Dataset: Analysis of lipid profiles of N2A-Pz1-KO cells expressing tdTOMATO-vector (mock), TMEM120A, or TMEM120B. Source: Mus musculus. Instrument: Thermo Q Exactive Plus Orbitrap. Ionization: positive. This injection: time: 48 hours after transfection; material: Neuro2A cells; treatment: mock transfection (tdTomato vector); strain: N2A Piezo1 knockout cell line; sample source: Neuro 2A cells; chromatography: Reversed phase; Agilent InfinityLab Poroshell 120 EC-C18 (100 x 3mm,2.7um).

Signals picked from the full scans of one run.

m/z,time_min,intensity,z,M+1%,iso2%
716.675,14.50,1.0e5,-,-,-
536.957,14.50,9.9e4,-,-,-
808.620,14.50,9.7e4,-,-,-
757.637,14.50,9.4e4,-,-,-
600.519,14.50,7.6e4,-,-,-
624.555,14.51,5.9e5,-,-,-
834.237,14.51,4.0e5,-,-,-
850.666,14.51,3.4e5,1,72,-
615.575,14.51,2.4e5,-,-,-
790.687,14.51,1.6e5,-,-,-
637.575,14.51,1.5e5,-,-,-
616.564,14.51,1.1e5,-,-,-
630.574,14.51,9.5e4,-,-,-
774.271,14.51,8.4e4,-,-,-
826.667,14.52,6.6e5,1,51,-
1071.582,14.52,2.1e5,1,47,-
670.633,14.52,1.4e5,-,-,-
805.650,14.52,1.4e5,-,-,-
430.888,14.52,9.5e4,-,-,-
864.644,14.53,6.3e5,1,50,-
621.600,14.53,6.2e5,1,22,-
602.586,14.53,2.3e5,-,-,-
579.524,14.53,2.1e5,-,-,-
669.565,14.53,1.4e5,-,-,-
903.686,14.53,8.6e4,-,-,-
569.513,14.53,6.0e5,-,-,-
824.616,14.53,5.2e5,1,55,-
673.616,14.53,4.6e5,-,-,-
890.661,14.53,1.8e5,-,-,-
668.594,14.53,1.2e5,-,-,-
916.678,14.53,1.1e5,-,-,-
629.570,14.54,1.9e5,-,-,-
756.634,14.54,1.4e5,-,-,-
655.586,14.54,1.1e5,-,-,-
733.717,14.54,1.1e5,-,-,-
628.602,14.55,2.6e5,1,56,-
558.487,14.55,2.4e5,1,34,-
772.273,14.55,1.7e5,1,61,-
828.702,14.55,1.6e5,-,-,-
660.613,14.55,1.5e5,-,-,-
902.683,14.55,1.4e5,-,-,-
642.514,14.55,1.3e5,-,-,-
603.590,14.55,1.1e5,-,-,-
353.174,14.55,1.1e5,-,-,-
653.559,14.55,9.7e4,-,-,-
642.603,14.55,8.2e4,-,-,-
696.613,14.55,8.1e4,-,-,-
731.605,14.55,7.6e4,-,-,-
707.701,14.55,7.3e4,-,-,-
831.665,14.56,4.8e5,1,22,-
682.633,14.56,4.6e5,-,-,-
554.522,14.56,4.5e5,-,-,-
784.621,14.56,4.4e5,1,49,-
677.568,14.56,3.7e5,1,44,-
851.634,14.56,3.1e5,-,-,-
820.658,14.56,1.9e5,-,-,-
792.612,14.56,1.2e5,-,-,-
976.755,14.56,1.2e5,-,-,-
848.613,14.56,1.1e5,-,-,-
538.519,14.56,9.6e4,-,-,-
434.311,14.56,7.6e4,-,-,-
696.649,14.57,2.2e5,1,55,-
656.562,14.57,1.3e5,-,-,-
568.566,14.57,1.1e5,-,-,-
642.579,14.57,1.1e5,-,-,-
674.570,14.57,9.6e4,-,-,-
1186.016,14.57,9.4e4,-,-,-
907.258,14.58,3.7e5,-,-,-
746.627,14.58,2.7e5,-,-,-
736.611,14.58,1.2e5,-,-,-
609.601,14.58,9.2e4,-,-,-
633.484,14.58,8.7e4,-,-,-
599.580,14.58,8.4e4,-,-,-
589.947,14.58,8.1e4,-,-,-
747.733,14.58,7.5e4,-,-,-
686.571,14.59,6.4e5,1,47,-
535.508,14.59,4.3e5,1,46,-
546.536,14.59,1.4e5,-,-,-
657.621,14.59,1.3e5,-,-,-
654.602,14.59,1.2e5,-,-,-
340.292,14.59,3.3e5,-,-,-
645.563,14.59,2.3e5,-,-,-
709.653,14.59,1.5e5,-,-,-
388.341,14.59,1.3e5,-,-,-
573.564,14.59,1.3e5,-,-,-
642.593,14.59,1.1e5,-,-,-
555.525,14.59,9.5e4,-,-,-
667.605,14.60,3.7e5,-,-,-
827.698,14.60,2.7e5,-,-,-
683.637,14.60,2.3e5,-,-,-
591.947,14.60,2.0e5,-,-,-
627.534,14.60,1.8e5,1,44,-
668.618,14.60,1.2e5,-,-,-
751.583,14.60,9.5e4,-,-,-
799.684,14.60,8.6e4,-,-,-
920.693,14.61,3.5e5,1,52,-
608.597,14.61,2.6e5,-,-,-
653.655,14.61,1.2e5,-,-,-
371.204,14.61,9.6e4,-,-,-
981.820,14.61,9.3e4,-,-,-
